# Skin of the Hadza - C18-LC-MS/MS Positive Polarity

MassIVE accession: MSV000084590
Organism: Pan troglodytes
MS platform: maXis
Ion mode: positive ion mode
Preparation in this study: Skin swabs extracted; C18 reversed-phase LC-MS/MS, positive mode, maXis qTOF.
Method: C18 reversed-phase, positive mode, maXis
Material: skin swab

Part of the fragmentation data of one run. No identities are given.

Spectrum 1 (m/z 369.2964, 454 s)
89.063 (27), 112.120 (19), 117.068 (17), 139.113 (15), 165.975 (15), 172.992 (17), 188.161 (11), 216.919 (15), 226.959 (11), 264.891 (13), 266.206 (16), 267.106 (18), 277.250 (11), 278.311 (7), 283.044 (28), 293.982 (14), 311.242 (10), 313.195 (20), 321.326 (16), 327.204 (17), 329.225 (18), 338.185 (15), 341.843 (5), 350.342 (33), 351.281 (16), 352.187 (9), 352.292 (15), 366.927 (18), 367.368 (21), 369.293 (100)

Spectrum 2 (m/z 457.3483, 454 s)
83.087 (10), 125.034 (22), 164.916 (21), 175.116 (13), 184.892 (16), 186.996 (14), 200.879 (14), 215.046 (5), 217.919 (7), 224.960 (11), 236.138 (14), 238.223 (20), 280.115 (15), 284.129 (22), 288.921 (22), 306.838 (19), 318.055 (7), 323.231 (18), 326.837 (13), 329.117 (18), 345.141 (20), 371.163 (14), 389.270 (13), 398.332 (15), 399.126 (10), 399.182 (13), 408.254 (14), 416.064 (6), 416.153 (27), 417.294 (13), 419.657 (16), 429.176 (9), 433.251 (11), 453.266 (5), 455.339 (22), 457.348 (100)

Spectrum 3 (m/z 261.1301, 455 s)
112.120 (10), 121.099 (18), 124.035 (15), 156.885 (25), 161.132 (14), 169.084 (22), 183.114 (18), 245.243 (15), 248.081 (19), 261.130 (100)

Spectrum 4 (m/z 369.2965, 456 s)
93.070 (30), 97.899 (34), 117.070 (28), 124.086 (39), 156.984 (29), 167.099 (42), 186.881 (18), 213.115 (20), 213.931 (22), 220.893 (22), 226.151 (14), 227.202 (36), 233.901 (32), 249.229 (28), 268.267 (22), 269.268 (4), 301.294 (3), 309.200 (27), 309.375 (15), 323.317 (17), 324.305 (23), 350.298 (24), 350.343 (27), 351.349 (25), 357.814 (31), 367.246 (26), 367.278 (25), 367.365 (50), 369.294 (100)

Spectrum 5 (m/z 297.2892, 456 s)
80.946 (46), 96.092 (65), 154.936 (34), 176.031 (39), 185.165 (13), 195.127 (45), 197.221 (32), 213.115 (27), 219.144 (37), 237.113 (33), 252.864 (37), 254.289 (43), 257.244 (46), 258.043 (4), 259.150 (55), 263.237 (41), 275.268 (46), 279.224 (34), 297.288 (100)

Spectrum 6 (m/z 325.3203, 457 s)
80.110 (2), 81.066 (16), 85.100 (21), 107.972 (17), 117.068 (15), 119.045 (14), 155.189 (17), 243.869 (14), 254.888 (14), 267.298 (6), 276.090 (11), 280.311 (35), 282.182 (13), 282.312 (18), 285.272 (18), 285.999 (18), 301.036 (12), 302.863 (9), 320.955 (5), 323.150 (22), 323.193 (19), 323.303 (25), 325.322 (100)

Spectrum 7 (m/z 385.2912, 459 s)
81.034 (36), 121.098 (42), 123.004 (38), 132.982 (39), 149.141 (8), 153.091 (50), 153.162 (41), 198.177 (26), 223.210 (21), 254.911 (37), 255.123 (26), 264.245 (38), 275.922 (23), 283.282 (31), 285.895 (31), 288.178 (21), 296.329 (26), 297.195 (24), 316.144 (25), 321.258 (24), 322.814 (22), 324.928 (10), 325.215 (32), 326.859 (26), 338.345 (100), 338.382 (37), 339.338 (36), 367.373 (36), 383.199 (31), 383.278 (30), 383.318 (54), 383.383 (37), 385.289 (48)

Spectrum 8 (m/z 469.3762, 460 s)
80.947 (41), 97.075 (34), 109.103 (33), 133.083 (34), 155.055 (23), 163.907 (39), 164.925 (32), 178.015 (39), 200.077 (30), 202.871 (46), 214.016 (29), 225.080 (23), 251.132 (23), 266.174 (30), 279.095 (25), 283.222 (20), 284.914 (30), 287.169 (34), 311.242 (23), 332.988 (33), 337.104 (33), 338.105 (25), 343.224 (29), 352.860 (42), 365.231 (22), 368.174 (18), 370.807 (47), 379.336 (31), 415.352 (31), 422.183 (27), 427.272 (18), 449.305 (43), 451.280 (29), 467.236 (20), 467.429 (23), 469.381 (100)

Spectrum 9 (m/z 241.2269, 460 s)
127.150 (41), 140.043 (50), 143.111 (49), 160.945 (27), 172.052 (71), 172.094 (49), 173.084 (61), 178.961 (52), 183.209 (65), 192.029 (59), 209.088 (59), 219.024 (55), 225.133 (65), 241.224 (100)

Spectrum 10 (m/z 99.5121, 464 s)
96.580 (5), 97.009 (46), 99.512 (100)

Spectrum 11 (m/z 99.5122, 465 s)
79.016 (34), 88.003 (51), 97.010 (100), 98.006 (23)

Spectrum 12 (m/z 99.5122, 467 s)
97.011 (42), 99.511 (100)

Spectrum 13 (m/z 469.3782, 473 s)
113.131 (56), 136.075 (34), 140.958 (23), 152.042 (34), 161.104 (28), 195.125 (34), 203.066 (51), 208.061 (46), 225.092 (4), 231.118 (32), 251.233 (41), 261.187 (22), 270.101 (37), 274.063 (32), 283.296 (46), 287.198 (32), 304.815 (37), 323.165 (38), 333.326 (29), 336.324 (38), 352.939 (27), 355.311 (20), 358.225 (4), 360.838 (23), 364.116 (4), 378.439 (34), 408.384 (30), 421.261 (34), 425.372 (45), 433.269 (23), 449.373 (30), 450.280 (30), 453.348 (24), 467.266 (34), 467.430 (27), 469.372 (100)

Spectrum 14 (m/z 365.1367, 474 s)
85.104 (36), 91.056 (39), 109.106 (42), 142.851 (21), 154.163 (32), 158.098 (27), 162.904 (37), 179.093 (50), 182.199 (37), 195.073 (47), 209.912 (27), 211.219 (30), 224.086 (29), 226.955 (27), 235.248 (27), 253.218 (26), 254.103 (21), 269.867 (31), 271.132 (27), 290.835 (21), 306.248 (24), 306.993 (35), 309.195 (37), 317.239 (26), 319.232 (29), 320.327 (30), 322.191 (35), 322.352 (27), 323.355 (22), 341.250 (20), 341.941 (32), 348.327 (28), 350.308 (23), 363.158 (32), 363.245 (36), 365.138 (100)

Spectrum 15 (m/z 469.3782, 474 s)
107.964 (23), 113.919 (67), 123.042 (63), 124.098 (50), 136.075 (37), 177.115 (50), 184.069 (30), 197.997 (42), 230.108 (33), 257.244 (43), 272.269 (50), 287.188 (23), 301.214 (25), 333.189 (40), 337.101 (32), 337.858 (37), 338.205 (25), 360.374 (47), 361.345 (29), 380.372 (33), 387.204 (32), 407.337 (48), 409.145 (29), 411.199 (56), 412.760 (29), 421.323 (57), 422.369 (43), 430.271 (34), 431.224 (43), 433.283 (26), 433.676 (25), 439.117 (31), 446.240 (42), 451.138 (31), 466.387 (48), 469.384 (100)

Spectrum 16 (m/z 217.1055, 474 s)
80.949 (33), 90.976 (38), 106.041 (40), 135.093 (32), 153.123 (31), 217.105 (100)

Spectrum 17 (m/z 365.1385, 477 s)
114.089 (4), 114.117 (2), 126.124 (13), 133.084 (16), 169.139 (25), 183.154 (15), 195.104 (10), 197.164 (14), 211.176 (11), 224.074 (11), 224.199 (13), 225.124 (17), 238.145 (10), 250.211 (12), 251.092 (12), 252.256 (15), 269.266 (12), 275.267 (2), 292.296 (12), 298.975 (8), 304.838 (9), 305.244 (12), 320.858 (15), 321.334 (16), 323.241 (20), 363.330 (16), 365.138 (100)

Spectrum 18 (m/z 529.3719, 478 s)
85.991 (1), 95.086 (20), 97.062 (16), 148.090 (14), 184.891 (11), 220.177 (13), 241.235 (13), 272.086 (18), 273.189 (3), 301.183 (11), 313.292 (12), 322.177 (15), 323.180 (11), 337.109 (15), 342.320 (16), 360.318 (13), 406.328 (10), 415.500 (6), 416.664 (9), 426.309 (12), 445.464 (7), 463.246 (13), 487.374 (11), 519.983 (13), 526.815 (14), 527.326 (11), 527.472 (8), 527.682 (4), 529.373 (100)

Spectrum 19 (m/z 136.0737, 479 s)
76.930 (22), 117.966 (34), 136.071 (100)

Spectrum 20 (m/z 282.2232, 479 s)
89.043 (14), 111.117 (9), 149.130 (13), 167.139 (12), 179.182 (12), 183.210 (15), 196.107 (12), 200.137 (15), 207.013 (12), 211.133 (9), 224.142 (8), 225.161 (10), 239.149 (3), 254.011 (7), 261.908 (8), 282.223 (100)

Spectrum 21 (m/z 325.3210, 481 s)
95.107 (2), 98.106 (12), 112.110 (18), 149.125 (5), 159.198 (2), 166.161 (10), 184.896 (10), 185.164 (11), 193.192 (16), 197.058 (15), 213.212 (2), 221.090 (14), 231.766 (2), 240.140 (16), 247.241 (9), 253.245 (17), 257.133 (10), 265.255 (20), 281.256 (13), 282.327 (12), 283.059 (8), 284.305 (12), 285.174 (11), 285.288 (11), 286.286 (11), 286.919 (16), 292.081 (12), 323.305 (11), 325.325 (100)

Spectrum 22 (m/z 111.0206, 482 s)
88.008 (57), 89.001 (54), 91.007 (11), 97.013 (36), 100.007 (45), 102.997 (60), 106.012 (54), 109.019 (100)

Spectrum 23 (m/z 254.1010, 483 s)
87.044 (54), 95.089 (29), 106.047 (22), 139.985 (20), 140.042 (19), 152.053 (13), 152.936 (17), 167.993 (18), 168.076 (14), 172.099 (100), 172.917 (11), 194.076 (25), 195.128 (18), 198.061 (17), 207.144 (20), 210.108 (23), 213.072 (18), 236.158 (17), 239.143 (12), 241.838 (3), 254.102 (48)

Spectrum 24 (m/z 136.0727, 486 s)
117.959 (37), 136.074 (100)

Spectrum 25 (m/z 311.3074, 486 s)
100.115 (30), 103.073 (19), 149.120 (55), 155.118 (30), 155.854 (39), 172.163 (35), 177.168 (54), 182.143 (39), 184.888 (40), 185.886 (35), 195.139 (46), 209.146 (44), 210.166 (19), 211.933 (24), 223.164 (42), 235.001 (42), 253.245 (42), 254.281 (36), 267.159 (74), 267.296 (57), 268.122 (42), 270.120 (50), 271.230 (12), 271.269 (92), 271.758 (33), 271.790 (30), 289.278 (78), 293.282 (52), 294.280 (37), 309.307 (35), 311.307 (100)

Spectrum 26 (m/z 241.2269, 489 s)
81.027 (60), 95.085 (51), 128.004 (33), 129.098 (15), 158.081 (40), 168.868 (70), 172.094 (37), 181.192 (63), 195.095 (5), 213.095 (47), 241.225 (100)

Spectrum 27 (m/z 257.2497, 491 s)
117.069 (57), 127.144 (76), 142.950 (9), 158.113 (67), 164.928 (88), 166.097 (57), 191.964 (53), 204.011 (100), 205.890 (34), 211.086 (79), 223.211 (83), 239.164 (24), 239.838 (28), 240.198 (43), 252.906 (71), 254.889 (33)

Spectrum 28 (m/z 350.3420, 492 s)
90.978 (5), 95.083 (5), 101.068 (11), 111.119 (5), 114.123 (6), 118.041 (10), 121.100 (6), 126.090 (8), 155.120 (12), 155.150 (12), 156.142 (5), 194.096 (5), 210.082 (7), 212.011 (10), 220.868 (6), 221.072 (1), 224.076 (5), 234.130 (5), 239.810 (3), 266.896 (2), 288.132 (2), 304.254 (6), 306.168 (8), 308.335 (5), 321.317 (5), 327.836 (5), 331.182 (7), 333.305 (5), 336.284 (5), 347.782 (1), 348.152 (3), 348.201 (6), 348.342 (3), 350.341 (100)

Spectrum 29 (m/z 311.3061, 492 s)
81.029 (27), 99.044 (20), 105.067 (19), 149.079 (14), 161.148 (13), 192.998 (26), 199.114 (7), 223.137 (21), 250.119 (20), 250.254 (16), 282.123 (23), 295.297 (22), 309.177 (21), 309.296 (17), 311.308 (100)

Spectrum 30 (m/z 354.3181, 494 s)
77.007 (16), 95.016 (19), 97.104 (12), 99.068 (10), 113.079 (12), 117.075 (19), 128.103 (12), 129.074 (17), 131.088 (9), 135.082 (14), 144.072 (13), 151.151 (12), 158.957 (10), 210.203 (11), 243.953 (9), 251.224 (12), 253.226 (10), 261.221 (12), 269.063 (10), 282.276 (12), 294.286 (13), 309.345 (10), 311.304 (13), 313.292 (26), 314.301 (20), 316.332 (10), 320.275 (13), 331.305 (99), 331.369 (11), 332.308 (55), 333.311 (10), 337.269 (9), 349.319 (20), 350.315 (12), 352.349 (17), 354.321 (100)

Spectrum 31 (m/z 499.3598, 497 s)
91.982 (16), 139.043 (11), 167.046 (10), 184.890 (12), 218.119 (15), 226.960 (8), 228.064 (10), 238.107 (11), 254.106 (10), 261.155 (14), 268.108 (9), 271.190 (14), 279.125 (7), 281.258 (9), 312.131 (6), 323.959 (9), 325.008 (3), 326.979 (10), 337.207 (7), 363.922 (11), 388.314 (9), 419.247 (13), 439.699 (10), 444.117 (8), 454.352 (7), 459.367 (9), 494.863 (5), 495.398 (4), 496.337 (10), 496.904 (3), 497.218 (8), 497.329 (9), 497.388 (11), 499.357 (100)

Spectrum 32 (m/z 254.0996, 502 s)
87.045 (27), 119.845 (3), 121.097 (24), 133.085 (24), 139.987 (8), 140.013 (16), 147.075 (13), 148.957 (31), 151.080 (21), 155.033 (18), 156.986 (21), 157.988 (28), 158.013 (22), 172.097 (51), 173.097 (16), 180.194 (26), 191.099 (19), 194.076 (27), 203.818 (19), 237.191 (30), 239.145 (21), 244.146 (36), 250.285 (3), 254.103 (100)

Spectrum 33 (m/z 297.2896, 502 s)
94.116 (5), 184.888 (47), 197.160 (39), 199.080 (32), 199.215 (40), 224.070 (62), 233.218 (52), 237.874 (5), 238.221 (42), 239.233 (100), 253.149 (28), 255.286 (40), 256.918 (38), 257.243 (97), 281.041 (34), 282.273 (32), 297.290 (97)

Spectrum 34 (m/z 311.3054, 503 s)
123.110 (22), 131.084 (20), 150.031 (23), 162.138 (8), 187.083 (22), 226.095 (19), 239.090 (40), 242.843 (14), 257.234 (16), 267.240 (25), 271.151 (26), 272.147 (33), 280.139 (20), 288.702 (12), 293.257 (7), 309.285 (21), 309.334 (23), 311.302 (100)

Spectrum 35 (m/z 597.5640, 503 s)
101.038 (9), 111.114 (9), 153.143 (12), 162.138 (10), 167.053 (11), 168.031 (7), 179.176 (8), 179.997 (10), 184.903 (11), 189.112 (11), 214.068 (10), 228.202 (7), 241.105 (8), 243.212 (7), 266.172 (6), 276.871 (12), 294.279 (9), 301.137 (11), 314.302 (15), 327.277 (10), 332.300 (11), 385.179 (8), 388.311 (6), 449.479 (7), 461.773 (10), 497.400 (7), 508.507 (8), 536.177 (7), 539.206 (7), 550.184 (7), 565.213 (8), 579.554 (8), 594.647 (9), 597.567 (100)

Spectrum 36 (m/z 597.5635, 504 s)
108.059 (20), 111.112 (16), 117.091 (22), 133.085 (15), 205.112 (18), 206.135 (15), 233.130 (15), 235.189 (22), 248.897 (15), 254.103 (23), 257.177 (16), 299.174 (15), 311.001 (17), 313.291 (14), 327.206 (16), 332.305 (13), 338.208 (14), 342.772 (23), 345.283 (13), 355.814 (30), 358.293 (25), 365.137 (16), 397.172 (14), 485.277 (14), 487.131 (16), 505.360 (14), 509.157 (17), 529.230 (13), 545.884 (14), 555.383 (15), 579.552 (18), 582.444 (14), 589.838 (13), 595.520 (17), 595.928 (15), 597.562 (100)

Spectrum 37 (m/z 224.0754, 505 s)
80.945 (30), 163.107 (41), 164.086 (34), 165.081 (55), 176.060 (65), 184.890 (47), 194.121 (42), 224.075 (100)

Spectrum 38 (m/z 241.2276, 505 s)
97.099 (25), 141.163 (14), 172.094 (19), 183.212 (14), 196.121 (20), 210.061 (20), 211.204 (13), 223.116 (10), 224.165 (24), 226.083 (30), 241.230 (100)

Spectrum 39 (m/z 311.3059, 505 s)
83.088 (16), 97.102 (5), 112.114 (21), 123.079 (23), 161.098 (23), 176.111 (20), 176.153 (17), 179.062 (18), 184.126 (16), 197.071 (28), 198.223 (24), 211.227 (29), 225.006 (10), 235.132 (10), 237.105 (21), 239.152 (28), 240.143 (17), 257.783 (18), 266.289 (19), 267.295 (11), 279.158 (2), 282.089 (16), 295.249 (23), 300.354 (17), 309.219 (4), 311.304 (100)

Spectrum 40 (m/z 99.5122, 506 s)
88.221 (7), 97.008 (65), 98.010 (100), 99.516 (100)
